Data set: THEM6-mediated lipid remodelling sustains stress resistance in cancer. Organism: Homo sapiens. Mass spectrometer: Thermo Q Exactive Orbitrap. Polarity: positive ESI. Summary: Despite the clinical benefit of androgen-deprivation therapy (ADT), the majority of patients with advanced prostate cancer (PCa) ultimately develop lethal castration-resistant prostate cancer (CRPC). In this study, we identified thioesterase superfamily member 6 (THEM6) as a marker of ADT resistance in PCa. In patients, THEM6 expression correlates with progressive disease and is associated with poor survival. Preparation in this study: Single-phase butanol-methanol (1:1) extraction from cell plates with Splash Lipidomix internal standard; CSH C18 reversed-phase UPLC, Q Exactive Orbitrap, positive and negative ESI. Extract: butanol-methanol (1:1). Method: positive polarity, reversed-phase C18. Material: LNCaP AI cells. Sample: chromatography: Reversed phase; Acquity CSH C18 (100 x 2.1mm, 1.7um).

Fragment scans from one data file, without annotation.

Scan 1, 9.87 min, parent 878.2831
msms = [
    (181.071, 29),
    (201.254, 25),
    (219.800, 25),
    (237.079, 999),
    (289.111, 29),
    (311.098, 107),
    (483.704, 28),
    (527.730, 26),
    (684.898, 28),
    (685.323, 27)
]

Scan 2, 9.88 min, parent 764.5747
msms = [
    (57.893, 22),
    (60.081, 21),
    (102.128, 999),
    (253.317, 29),
    (262.881, 28),
    (268.202, 28)
]

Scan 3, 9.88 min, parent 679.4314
msms = [
    (64.998, 28),
    (182.978, 31),
    (455.175, 55),
    (511.242, 999),
    (567.305, 69)
]

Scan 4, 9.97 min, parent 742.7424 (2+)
msms = [
    (166.247, 37),
    (497.384, 40),
    (506.796, 43),
    (510.770, 340),
    (522.676, 40),
    (528.777, 999),
    (546.787, 802),
    (572.310, 38),
    (829.172, 44),
    (1428.381, 45)
]

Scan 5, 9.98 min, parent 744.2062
msms = [
    (73.047, 188),
    (149.045, 207),
    (239.095, 233),
    (281.052, 206),
    (299.061, 999),
    (341.017, 93),
    (355.069, 274),
    (359.028, 518),
    (415.036, 205),
    (429.086, 95)
]

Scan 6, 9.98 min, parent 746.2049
msms = [
    (73.047, 159),
    (209.984, 143),
    (299.062, 999),
    (300.062, 198),
    (301.058, 607),
    (352.236, 141),
    (360.029, 225),
    (361.025, 582),
    (397.951, 146),
    (484.343, 142)
]

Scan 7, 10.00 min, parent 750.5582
msms = [
    (88.112, 999)
]

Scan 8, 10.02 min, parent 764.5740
msms = [
    (55.883, 26),
    (80.756, 34),
    (91.035, 32),
    (102.128, 999),
    (140.206, 33),
    (227.396, 38),
    (728.028, 40)
]

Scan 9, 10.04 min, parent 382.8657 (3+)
msms = [
    (142.948, 73),
    (164.930, 611),
    (244.896, 60),
    (262.907, 152),
    (266.878, 419),
    (284.889, 999),
    (346.844, 44),
    (364.854, 70),
    (382.865, 40)
]

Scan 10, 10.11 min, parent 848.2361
msms = [
    (148.923, 31),
    (237.079, 999),
    (463.999, 28),
    (607.840, 29)
]

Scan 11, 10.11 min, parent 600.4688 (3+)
msms = [
    (133.086, 230),
    (177.112, 47),
    (221.140, 34),
    (233.585, 24),
    (284.888, 51),
    (386.834, 249),
    (404.848, 999),
    (415.254, 338),
    (600.474, 114),
    (875.251, 36)
]

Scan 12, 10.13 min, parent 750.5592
msms = [
    (88.112, 999)
]

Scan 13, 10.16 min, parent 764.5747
msms = [
    (86.992, 27),
    (90.064, 28),
    (102.128, 999),
    (300.929, 30),
    (396.086, 31),
    (469.546, 34)
]

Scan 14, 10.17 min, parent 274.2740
msms = [
    (91.368, 24),
    (166.156, 8),
    (204.978, 8),
    (274.274, 999)
]

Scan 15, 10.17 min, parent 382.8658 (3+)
msms = [
    (142.948, 83),
    (164.930, 680),
    (244.896, 71),
    (262.907, 193),
    (266.878, 433),
    (284.889, 999),
    (346.844, 39),
    (364.856, 58),
    (382.864, 23)
]

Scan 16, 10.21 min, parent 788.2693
msms = [
    (74.909, 23),
    (77.973, 21),
    (237.079, 999),
    (734.743, 33),
    (778.368, 32)
]

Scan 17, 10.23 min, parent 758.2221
msms = [
    (73.047, 143),
    (149.045, 176),
    (225.042, 79),
    (239.095, 256),
    (281.050, 141),
    (299.061, 999),
    (355.069, 318),
    (359.028, 376),
    (415.037, 248),
    (429.087, 228)
]

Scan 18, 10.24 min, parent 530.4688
msms = [
    (108.147, 87),
    (123.929, 78),
    (147.080, 91),
    (207.212, 98),
    (219.174, 127),
    (232.185, 83),
    (305.716, 83),
    (496.741, 92),
    (515.446, 999),
    (530.468, 627)
]

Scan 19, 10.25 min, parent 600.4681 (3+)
msms = [
    (133.086, 231),
    (177.112, 125),
    (284.889, 75),
    (342.007, 30),
    (386.836, 324),
    (404.847, 999),
    (415.254, 441),
    (502.820, 41),
    (600.470, 131),
    (1512.225, 39)
]

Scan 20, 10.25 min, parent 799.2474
msms = [
    (59.061, 999),
    (543.624, 22)
]

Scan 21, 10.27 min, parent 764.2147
msms = [
    (102.128, 999),
    (299.061, 183),
    (300.062, 224),
    (301.059, 642),
    (302.061, 322),
    (303.056, 360),
    (359.067, 179),
    (361.026, 205),
    (362.025, 194),
    (363.023, 178)
]

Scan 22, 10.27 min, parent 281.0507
msms = [
    (64.990, 13),
    (73.046, 18),
    (115.861, 13),
    (201.982, 16),
    (221.083, 93),
    (239.095, 290),
    (258.901, 16),
    (265.019, 76),
    (266.998, 32),
    (281.051, 999)
]

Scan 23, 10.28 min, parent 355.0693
msms = [
    (73.047, 611),
    (91.057, 259),
    (103.075, 498),
    (104.079, 116),
    (225.041, 32),
    (256.890, 107),
    (268.975, 44),
    (274.901, 152),
    (285.009, 792),
    (355.070, 999)
]

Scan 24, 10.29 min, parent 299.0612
msms = [
    (60.017, 11),
    (126.141, 11),
    (135.886, 11),
    (281.050, 166),
    (299.061, 999)
]

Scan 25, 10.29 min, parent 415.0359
msms = [
    (73.047, 613),
    (91.057, 215),
    (119.086, 999),
    (120.966, 33),
    (124.982, 25),
    (326.964, 152),
    (344.976, 892),
    (355.069, 45),
    (377.701, 28),
    (415.037, 939)
]

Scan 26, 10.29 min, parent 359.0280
msms = [
    (73.047, 47),
    (111.027, 32),
    (158.193, 29),
    (177.088, 731),
    (207.099, 632),
    (253.140, 54),
    (283.151, 54),
    (300.221, 39),
    (341.017, 169),
    (359.028, 999)
]

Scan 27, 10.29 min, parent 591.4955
msms = [
    (79.097, 30),
    (117.859, 37),
    (224.105, 34),
    (407.213, 41),
    (474.283, 42),
    (591.494, 999)
]

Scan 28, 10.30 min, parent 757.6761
msms = [
    (149.045, 195),
    (225.043, 137),
    (239.095, 226),
    (281.051, 253),
    (299.061, 999),
    (355.070, 308),
    (359.028, 420),
    (415.036, 302),
    (429.089, 262),
    (503.108, 153)
]

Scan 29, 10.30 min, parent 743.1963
msms = [
    (99.976, 160),
    (125.966, 135),
    (239.973, 145),
    (248.110, 149),
    (510.766, 261),
    (528.777, 999),
    (546.784, 580),
    (580.619, 172),
    (647.201, 159),
    (692.703, 150)
]

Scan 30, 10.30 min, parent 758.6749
msms = [
    (73.047, 179),
    (149.045, 273),
    (239.095, 234),
    (281.050, 292),
    (299.061, 999),
    (300.062, 174),
    (355.070, 301),
    (359.028, 435),
    (415.036, 303),
    (429.089, 219)
]

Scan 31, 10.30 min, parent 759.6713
msms = [
    (73.047, 237),
    (149.045, 341),
    (239.094, 273),
    (281.050, 266),
    (299.061, 999),
    (300.062, 541),
    (355.069, 260),
    (359.028, 391),
    (360.028, 249),
    (415.036, 219)
]

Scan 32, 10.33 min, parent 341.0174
msms = [
    (52.004, 21),
    (73.047, 413),
    (91.057, 195),
    (158.120, 21),
    (236.209, 21),
    (281.051, 190),
    (299.062, 999),
    (324.986, 128),
    (341.017, 252)
]

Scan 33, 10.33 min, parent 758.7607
msms = [
    (73.047, 154),
    (149.045, 264),
    (239.095, 260),
    (281.050, 243),
    (299.061, 999),
    (300.062, 206),
    (355.069, 269),
    (359.028, 427),
    (415.036, 281),
    (429.088, 208)
]

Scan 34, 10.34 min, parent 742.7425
msms = [
    (59.946, 85),
    (64.993, 84),
    (70.003, 91),
    (142.094, 98),
    (358.865, 131),
    (510.766, 222),
    (528.776, 999),
    (546.788, 561),
    (723.444, 117)
]

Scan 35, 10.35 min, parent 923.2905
msms = [
    (146.119, 745),
    (213.029, 962),
    (228.881, 999),
    (237.079, 811),
    (386.338, 958),
    (505.827, 988)
]

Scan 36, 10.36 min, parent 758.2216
msms = [
    (149.045, 191),
    (167.055, 152),
    (225.043, 138),
    (239.095, 247),
    (281.050, 180),
    (299.061, 999),
    (355.069, 281),
    (359.028, 445),
    (415.036, 314),
    (429.088, 248)
]

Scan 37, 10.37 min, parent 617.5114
msms = [
    (51.850, 30),
    (69.569, 33),
    (75.015, 33),
    (88.816, 31),
    (96.667, 34),
    (150.083, 34),
    (617.510, 999)
]

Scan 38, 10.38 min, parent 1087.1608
msms = [
    (149.044, 301),
    (167.056, 314),
    (239.095, 999),
    (240.098, 268),
    (299.062, 280),
    (707.649, 340),
    (789.879, 456),
    (877.948, 382),
    (989.628, 252),
    (1075.841, 293)
]

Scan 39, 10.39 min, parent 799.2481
msms = [
    (59.061, 999),
    (69.924, 90),
    (187.141, 111),
    (326.793, 107),
    (392.162, 117),
    (395.268, 106),
    (505.271, 117),
    (680.658, 145)
]

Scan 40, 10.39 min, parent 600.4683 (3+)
msms = [
    (133.086, 175),
    (164.930, 32),
    (177.112, 137),
    (221.139, 28),
    (284.888, 85),
    (386.836, 235),
    (404.847, 999),
    (415.254, 338),
    (600.470, 59),
    (1332.527, 35)
]

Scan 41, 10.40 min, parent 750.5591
msms = [
    (88.112, 999)
]

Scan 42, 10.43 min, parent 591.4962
msms = [
    (52.985, 26),
    (70.104, 33),
    (183.980, 35),
    (240.815, 39),
    (353.715, 39),
    (394.009, 39),
    (555.202, 39),
    (591.496, 999)
]

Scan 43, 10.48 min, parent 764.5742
msms = [
    (102.128, 999),
    (171.879, 39),
    (283.226, 38),
    (470.877, 40)
]

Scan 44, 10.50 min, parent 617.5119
msms = [
    (53.995, 31),
    (356.383, 33),
    (420.811, 40),
    (519.532, 48),
    (617.511, 999)
]

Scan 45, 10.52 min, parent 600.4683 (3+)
msms = [
    (133.086, 197),
    (177.112, 54),
    (284.889, 57),
    (386.836, 349),
    (404.847, 999),
    (404.896, 50),
    (415.253, 365),
    (502.823, 42),
    (600.474, 60),
    (971.435, 41)
]

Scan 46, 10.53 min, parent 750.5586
msms = [
    (88.112, 999)
]

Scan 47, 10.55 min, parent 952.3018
msms = [
    (81.117, 25),
    (117.084, 27),
    (237.079, 999),
    (262.916, 25),
    (311.100, 39),
    (385.121, 33),
    (542.784, 29),
    (543.409, 26),
    (673.987, 29),
    (917.432, 31)
]

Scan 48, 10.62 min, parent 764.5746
msms = [
    (67.969, 36),
    (102.128, 999),
    (235.996, 40),
    (288.699, 40),
    (371.756, 35),
    (418.951, 41),
    (458.250, 44),
    (522.401, 40)
]

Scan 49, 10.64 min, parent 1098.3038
msms = [
    (82.872, 722),
    (157.927, 976),
    (157.941, 884),
    (326.837, 951),
    (393.714, 896),
    (545.015, 999),
    (948.670, 992)
]

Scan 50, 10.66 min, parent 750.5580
msms = [
    (88.112, 999)
]

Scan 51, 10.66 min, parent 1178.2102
msms = [
    (149.045, 999),
    (167.055, 341),
    (239.095, 546),
    (299.060, 342),
    (744.974, 320),
    (789.880, 505),
    (790.879, 467),
    (878.966, 836),
    (978.698, 321),
    (1117.437, 293)
]

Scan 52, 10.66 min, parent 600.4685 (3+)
msms = [
    (133.086, 197),
    (177.112, 130),
    (284.889, 98),
    (368.825, 42),
    (386.837, 317),
    (404.847, 999),
    (415.254, 343),
    (502.824, 46),
    (600.469, 99),
    (881.559, 35)
]

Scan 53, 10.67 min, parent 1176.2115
msms = [
    (149.045, 999),
    (239.095, 939),
    (400.984, 393),
    (460.951, 419),
    (534.969, 814),
    (668.953, 398),
    (742.966, 403),
    (788.886, 919),
    (802.937, 900),
    (876.955, 815)
]

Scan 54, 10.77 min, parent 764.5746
msms = [
    (84.059, 32),
    (102.128, 999),
    (133.133, 36),
    (213.064, 33),
    (397.320, 35),
    (553.001, 35)
]

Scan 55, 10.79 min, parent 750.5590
msms = [
    (88.112, 999),
    (116.905, 21),
    (558.379, 21)
]

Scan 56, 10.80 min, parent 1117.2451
msms = [
    (149.045, 390),
    (167.056, 301),
    (210.014, 266),
    (225.043, 430),
    (239.095, 999),
    (460.953, 289),
    (534.965, 334),
    (587.748, 284),
    (728.922, 296),
    (729.921, 874)
]

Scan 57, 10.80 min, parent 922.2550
msms = [
    (139.070, 31),
    (211.000, 35),
    (237.079, 999),
    (249.190, 39)
]

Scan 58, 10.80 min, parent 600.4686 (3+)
msms = [
    (133.085, 135),
    (177.112, 58),
    (284.887, 86),
    (293.530, 21),
    (382.864, 33),
    (386.837, 247),
    (404.847, 999),
    (415.254, 276),
    (502.827, 37),
    (600.471, 109)
]

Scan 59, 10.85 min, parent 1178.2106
msms = [
    (167.056, 916),
    (225.043, 563),
    (239.095, 840),
    (640.477, 563),
    (747.755, 604),
    (790.878, 831),
    (804.913, 608),
    (878.946, 999),
    (937.523, 612),
    (971.919, 691)
]

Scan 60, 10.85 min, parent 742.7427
msms = [
    (55.017, 93),
    (66.959, 101),
    (83.991, 119),
    (164.946, 127),
    (309.078, 137),
    (510.768, 423),
    (528.780, 999),
    (546.790, 731),
    (652.870, 139),
    (703.869, 154)
]

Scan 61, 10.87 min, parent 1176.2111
msms = [
    (149.045, 630),
    (167.055, 547),
    (239.094, 925),
    (475.004, 286),
    (534.969, 283),
    (668.948, 790),
    (742.967, 450),
    (788.884, 999),
    (802.935, 247),
    (876.958, 769)
]

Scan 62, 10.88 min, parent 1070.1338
msms = [
    (80.925, 486),
    (102.991, 423),
    (239.095, 999),
    (334.664, 601),
    (376.305, 493),
    (535.962, 513),
    (542.335, 646),
    (897.860, 598)
]

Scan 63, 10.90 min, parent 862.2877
msms = [
    (76.075, 22),
    (116.918, 24),
    (146.019, 25),
    (237.079, 999),
    (267.973, 26),
    (299.030, 25),
    (311.097, 38),
    (511.810, 23),
    (568.772, 47),
    (679.160, 24)
]

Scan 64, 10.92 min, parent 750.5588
msms = [
    (88.112, 999),
    (91.375, 61)
]

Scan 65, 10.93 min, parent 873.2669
msms = [
    (76.184, 713),
    (86.345, 798),
    (107.997, 825),
    (112.771, 999),
    (174.842, 841),
    (175.356, 806)
]

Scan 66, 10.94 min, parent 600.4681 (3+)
msms = [
    (133.085, 154),
    (177.112, 114),
    (221.139, 40),
    (284.888, 109),
    (386.835, 281),
    (404.847, 999),
    (415.254, 321),
    (502.818, 97),
    (600.469, 36),
    (1164.454, 38)
]

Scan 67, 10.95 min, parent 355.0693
msms = [
    (73.047, 608),
    (91.057, 234),
    (103.075, 400),
    (104.079, 45),
    (175.134, 23),
    (256.890, 72),
    (267.000, 41),
    (274.900, 81),
    (285.009, 740),
    (355.070, 999)
]

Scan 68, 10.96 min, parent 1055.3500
msms = [
    (73.047, 291),
    (285.008, 294),
    (299.061, 606),
    (355.069, 999),
    (356.071, 343),
    (359.026, 716),
    (371.102, 219),
    (425.900, 171),
    (429.085, 206),
    (592.028, 180)
]

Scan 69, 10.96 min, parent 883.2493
msms = [
    (69.045, 999),
    (118.921, 36),
    (184.952, 32),
    (304.697, 34),
    (523.366, 37),
    (662.358, 45),
    (739.085, 45)
]

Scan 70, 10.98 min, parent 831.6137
msms = [
    (73.047, 111),
    (149.045, 111),
    (221.084, 143),
    (225.043, 91),
    (239.095, 251),
    (281.050, 102),
    (299.061, 407),
    (355.069, 999),
    (359.028, 159),
    (415.036, 135)
]

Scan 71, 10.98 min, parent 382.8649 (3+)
msms = [
    (142.948, 85),
    (164.930, 633),
    (244.895, 53),
    (262.907, 178),
    (266.878, 441),
    (284.889, 999),
    (346.844, 34),
    (360.027, 51),
    (364.856, 62),
    (382.865, 22)
]

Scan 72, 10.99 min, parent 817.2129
msms = [
    (56.890, 723),
    (196.016, 764),
    (307.359, 837),
    (491.286, 835),
    (523.608, 999)
]

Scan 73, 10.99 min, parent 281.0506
msms = [
    (73.046, 32),
    (150.026, 35),
    (151.028, 38),
    (167.054, 22),
    (221.084, 194),
    (228.046, 21),
    (239.095, 593),
    (265.020, 41),
    (266.997, 43),
    (281.051, 999)
]

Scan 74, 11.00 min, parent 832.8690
msms = [
    (73.047, 161),
    (149.045, 134),
    (221.084, 165),
    (239.095, 286),
    (299.061, 448),
    (300.062, 115),
    (355.070, 999),
    (356.070, 344),
    (359.028, 147),
    (415.036, 123)
]

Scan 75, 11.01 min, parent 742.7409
msms = [
    (91.000, 103),
    (96.021, 87),
    (232.784, 95),
    (510.766, 505),
    (528.778, 999),
    (546.792, 599),
    (592.335, 101),
    (642.309, 87)
]

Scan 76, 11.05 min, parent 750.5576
msms = [
    (88.112, 999)
]

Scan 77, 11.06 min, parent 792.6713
msms = [
    (88.112, 75),
    (153.041, 61),
    (389.764, 68),
    (493.389, 999),
    (603.538, 208)
]

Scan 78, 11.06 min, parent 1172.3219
msms = [
    (227.203, 686),
    (308.747, 788),
    (312.920, 701),
    (399.756, 713),
    (450.953, 805),
    (473.289, 903),
    (544.144, 704),
    (556.727, 879),
    (773.414, 999),
    (963.160, 769)
]

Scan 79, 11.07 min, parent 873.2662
msms = [
    (61.926, 922),
    (81.959, 788),
    (188.021, 909),
    (228.932, 999),
    (245.831, 958)
]

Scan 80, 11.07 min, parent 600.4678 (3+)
msms = [
    (133.086, 158),
    (177.112, 97),
    (266.880, 27),
    (284.889, 87),
    (386.836, 288),
    (404.847, 999),
    (415.253, 281),
    (600.471, 91),
    (1454.287, 31),
    (1791.440, 29)
]

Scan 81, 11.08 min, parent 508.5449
msms = [
    (74.913, 20),
    (137.907, 20),
    (313.719, 27),
    (394.990, 23),
    (487.436, 24),
    (508.545, 999)
]

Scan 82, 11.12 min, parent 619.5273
msms = [
    (138.172, 30),
    (195.136, 28),
    (201.932, 29),
    (273.859, 28),
    (619.526, 999)
]

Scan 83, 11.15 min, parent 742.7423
msms = [
    (64.906, 60),
    (101.114, 77),
    (366.934, 82),
    (426.834, 75),
    (448.811, 92),
    (449.041, 81),
    (510.766, 406),
    (528.777, 999),
    (546.791, 572)
]

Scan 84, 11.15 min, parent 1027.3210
msms = [
    (181.072, 39),
    (237.079, 999),
    (238.079, 171),
    (276.705, 42),
    (311.098, 53),
    (789.762, 42),
    (832.666, 41)
]

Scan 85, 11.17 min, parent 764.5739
msms = [
    (53.901, 25),
    (88.112, 31),
    (102.128, 999),
    (161.805, 27),
    (273.210, 34),
    (381.389, 29),
    (428.430, 29),
    (469.060, 33),
    (697.818, 30),
    (711.182, 39)
]

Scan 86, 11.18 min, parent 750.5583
msms = [
    (88.112, 999),
    (709.376, 80)
]

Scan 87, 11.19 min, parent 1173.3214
msms = [
    (85.496, 730),
    (104.837, 789),
    (139.457, 811),
    (386.614, 842),
    (552.494, 819),
    (647.327, 999),
    (1071.023, 929)
]

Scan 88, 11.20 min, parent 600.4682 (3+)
msms = [
    (133.086, 174),
    (177.112, 104),
    (284.889, 56),
    (292.796, 22),
    (386.837, 248),
    (388.030, 25),
    (404.847, 999),
    (415.255, 360),
    (502.818, 28),
    (600.469, 55)
]

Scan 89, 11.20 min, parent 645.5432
msms = [
    (89.060, 87),
    (133.086, 69),
    (147.194, 38),
    (158.176, 36),
    (189.965, 36),
    (421.073, 49),
    (478.689, 40),
    (512.389, 41),
    (620.363, 46),
    (645.542, 999)
]

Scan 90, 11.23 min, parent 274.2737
msms = [
    (60.012, 7),
    (94.855, 7),
    (256.262, 9),
    (274.274, 999)
]

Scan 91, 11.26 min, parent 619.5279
msms = [
    (89.025, 42),
    (94.002, 43),
    (164.126, 57),
    (211.974, 48),
    (462.743, 53),
    (619.527, 999)
]

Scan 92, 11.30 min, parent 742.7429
msms = [
    (59.050, 72),
    (122.846, 75),
    (353.785, 98),
    (510.767, 196),
    (528.778, 999),
    (546.786, 713),
    (664.531, 104)
]

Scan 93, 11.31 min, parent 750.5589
msms = [
    (88.112, 999),
    (709.384, 23)
]

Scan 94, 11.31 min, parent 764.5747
msms = [
    (87.934, 46),
    (102.128, 999),
    (109.110, 38),
    (123.087, 39),
    (133.927, 40),
    (147.155, 37),
    (299.687, 44),
    (326.022, 42),
    (457.083, 50),
    (594.733, 52)
]

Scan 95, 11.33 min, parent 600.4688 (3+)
msms = [
    (133.085, 172),
    (177.112, 58),
    (284.889, 103),
    (386.836, 309),
    (404.847, 999),
    (415.254, 358),
    (462.760, 26),
    (486.457, 29),
    (756.437, 29),
    (1754.141, 40)
]

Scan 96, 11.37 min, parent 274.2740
msms = [
    (106.086, 8),
    (274.274, 999)
]

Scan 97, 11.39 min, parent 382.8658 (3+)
msms = [
    (142.948, 78),
    (164.930, 678),
    (244.896, 67),
    (262.906, 189),
    (266.878, 472),
    (284.889, 999),
    (346.844, 40),
    (364.855, 60),
    (382.864, 34)
]

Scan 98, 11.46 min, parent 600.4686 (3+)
msms = [
    (133.085, 163),
    (164.930, 35),
    (177.112, 125),
    (284.889, 34),
    (382.863, 35),
    (386.837, 294),
    (404.848, 999),
    (415.254, 418),
    (502.822, 45),
    (600.471, 116)
]

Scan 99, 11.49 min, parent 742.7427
msms = [
    (90.923, 76),
    (111.152, 93),
    (222.857, 79),
    (364.095, 94),
    (408.821, 93),
    (465.525, 109),
    (510.766, 508),
    (528.776, 999),
    (546.787, 728)
]

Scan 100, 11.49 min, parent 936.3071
msms = [
    (157.880, 24),
    (197.205, 22),
    (237.079, 999),
    (311.096, 52),
    (665.699, 22)
]
